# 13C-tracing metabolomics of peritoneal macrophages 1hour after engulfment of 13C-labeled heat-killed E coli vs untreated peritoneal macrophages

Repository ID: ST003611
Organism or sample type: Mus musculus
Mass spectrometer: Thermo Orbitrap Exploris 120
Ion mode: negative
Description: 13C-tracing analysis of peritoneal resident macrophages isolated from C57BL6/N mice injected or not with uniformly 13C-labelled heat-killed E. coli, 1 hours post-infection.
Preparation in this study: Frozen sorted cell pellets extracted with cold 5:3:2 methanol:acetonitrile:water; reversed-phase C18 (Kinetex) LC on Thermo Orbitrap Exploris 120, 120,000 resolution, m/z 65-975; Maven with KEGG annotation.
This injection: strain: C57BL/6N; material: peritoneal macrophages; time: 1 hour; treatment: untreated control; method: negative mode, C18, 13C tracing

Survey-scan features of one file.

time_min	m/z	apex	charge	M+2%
3.74	154.947	8.9e4	-	-
3.75	146.966	5.8e5	-	-
3.75	172.958	2.8e5	-	-
3.75	223.020	2.6e5	-	-
3.75	174.002	2.1e5	-	-
3.75	234.976	1.9e5	-	-
3.75	305.023	1.8e5	-	-
3.75	161.082	1.5e5	-	-
3.75	227.054	1.0e5	-	-
3.75	142.975	9.3e4	-	-
3.75	102.957	8.8e4	-	-
3.75	209.004	8.6e4	-	-
3.75	156.991	6.0e5	-	-
3.75	203.092	5.5e5	1	-
3.75	208.935	2.0e5	-	-
3.75	215.129	1.8e5	-	-
3.75	173.118	1.7e5	-	-
3.75	235.974	1.5e5	-	-
3.75	601.323	1.5e5	-	-
3.75	119.947	1.4e5	-	-
3.75	119.035	1.1e5	-	-
3.75	217.003	9.0e4	-	-
3.76	274.879	4.0e5	-	-
3.76	199.897	3.4e5	-	-
3.76	272.883	3.2e5	-	-
3.76	243.160	2.9e5	-	-
3.76	157.087	2.8e5	-	-
3.76	192.911	1.5e5	-	-
3.76	187.134	1.5e5	-	-
3.76	197.901	1.2e5	-	-
3.76	183.103	1.1e5	-	-
3.76	185.118	3.5e5	-	-
3.76	176.949	2.8e5	-	-
3.76	242.176	2.3e5	-	-
3.76	343.213	1.6e5	-	-
3.76	265.148	1.2e5	-	-
3.77	118.924	3.3e5	-	-
3.77	122.970	2.9e5	-	-
3.77	297.153	1.4e5	-	-
3.77	271.192	1.4e5	-	-
3.77	416.815	1.3e5	-	-
3.77	174.954	1.0e5	-	-
3.77	258.918	9.4e4	-	-
3.77	238.912	3.1e5	-	-
3.77	236.916	2.8e5	-	-
3.77	161.914	2.5e5	-	-
3.77	356.848	2.5e5	1	47
3.77	285.207	2.4e5	-	-
3.77	103.004	2.2e5	-	-
3.77	96.976	2.0e5	-	-
3.77	180.941	1.9e5	-	-
3.77	292.900	1.2e5	-	-
3.77	199.134	1.2e5	-	-
3.77	240.908	1.1e5	-	-
3.77	256.922	9.7e4	-	-
3.77	215.165	9.7e4	-	-
3.77	216.909	8.7e4	-	-
3.77	98.972	7.1e5	-	-
3.77	213.150	5.3e5	-	-
3.77	278.870	3.3e5	1	-
3.77	311.169	2.8e5	1	-
3.77	178.945	2.5e5	-	-
3.77	290.903	1.7e5	-	-
3.77	156.997	1.4e5	-	-
3.77	316.890	1.2e5	-	-
3.77	317.922	1.2e5	-	-
3.77	301.907	1.1e5	-	-
3.78	227.165	1.3e5	-	-
3.78	313.239	1.1e5	-	-
3.78	158.993	9.0e4	-	-
3.78	135.895	6.6e5	1	35
3.78	132.900	3.0e5	-	-
3.78	352.856	2.2e5	1	94
3.79	325.184	1.6e5	1	-
3.79	327.254	1.2e5	-	-
3.79	239.871	8.9e4	-	-
3.79	157.123	8.5e5	1	-
3.79	257.176	1.9e5	-	-
3.80	315.254	2.0e5	-	-
3.80	238.870	1.5e5	-	-
3.80	234.872	1.3e5	-	-
3.80	763.561	1.0e5	-	-
3.80	255.197	1.8e5	-	-
3.80	237.871	1.4e5	-	-
3.81	171.139	5.8e5	1	-
3.81	240.871	2.0e5	-	-
3.81	271.228	1.4e5	-	-
3.82	339.003	1.1e5	-	-
3.82	369.301	1.1e5	-	-
3.82	269.212	1.7e5	-	-
3.82	185.155	1.5e5	-	-
3.82	346.056	9.5e4	-	-
3.83	118.927	2.4e5	-	-
3.83	132.923	1.2e5	-	-
3.84	88.988	2.3e5	-	-
3.85	112.052	1.5e5	-	-
3.85	106.041	1.3e5	-	-
3.85	196.904	1.1e5	-	-
3.86	272.883	8.9e5	-	-
3.86	96.970	6.7e5	-	-
